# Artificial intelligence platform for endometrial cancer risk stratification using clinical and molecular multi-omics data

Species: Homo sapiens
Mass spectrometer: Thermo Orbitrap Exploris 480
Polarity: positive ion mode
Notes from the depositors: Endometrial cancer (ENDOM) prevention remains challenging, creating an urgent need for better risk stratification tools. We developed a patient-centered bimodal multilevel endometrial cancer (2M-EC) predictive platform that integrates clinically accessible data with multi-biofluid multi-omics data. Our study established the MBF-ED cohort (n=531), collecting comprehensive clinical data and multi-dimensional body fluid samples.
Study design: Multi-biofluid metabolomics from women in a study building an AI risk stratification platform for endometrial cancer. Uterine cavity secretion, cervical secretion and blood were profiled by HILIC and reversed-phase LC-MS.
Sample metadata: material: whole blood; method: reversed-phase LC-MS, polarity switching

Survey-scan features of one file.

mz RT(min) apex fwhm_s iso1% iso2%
118.122 9.79 2.0e8 4 7 -
76.076 9.79 9.7e6 4 - -
132.138 9.80 2.0e8 34 - -
86.097 9.80 3.6e7 11 - -
249.254 9.80 1.4e7 5 13 -
90.091 9.80 1.0e7 3 - -
100.112 9.80 1.0e7 38 - -
235.238 9.80 8.8e6 4 12 -
263.270 9.80 7.9e6 5 13 -
338.342 9.81 6.2e7 3 24 3
76.076 9.86 1.0e7 3 - -
116.107 9.87 9.1e7 60 7 -
88.112 9.87 7.5e7 39 - -
74.060 9.87 5.5e7 7 - -
770.605 9.87 2.7e7 9 50 12
90.091 9.87 9.9e6 11 - -
786.600 9.91 4.5e7 19 - -
86.097 9.91 3.6e7 7 - -
744.590 9.91 3.1e7 8 48 12
76.076 9.91 1.0e7 7 - -
854.569 9.95 1.3e7 4 53 18
118.122 9.96 1.8e8 9 - -
760.584 9.96 1.0e8 9 46 12
734.569 10.00 1.6e7 8 44 12
673.527 10.01 6.4e6 6 43 12
778.537 10.03 1.4e7 5 45 -
804.553 10.05 2.3e7 11 53 -
787.603 10.05 2.1e7 19 - -
90.091 10.06 9.2e6 6 - -
72.081 10.07 1.2e7 24 - -
76.076 10.07 9.7e6 12 - -
100.112 10.07 8.7e6 7 - -
752.558 10.07 7.3e6 5 53 7
830.569 10.08 3.4e7 5 54 -
88.112 10.10 6.8e7 6 5 -
531.407 10.13 4.1e7 3 35 -
429.372 10.13 1.2e7 4 33 6
589.460 10.14 9.6e6 3 36 8
74.060 10.16 5.0e7 5 - -
90.091 10.16 8.9e6 4 - -
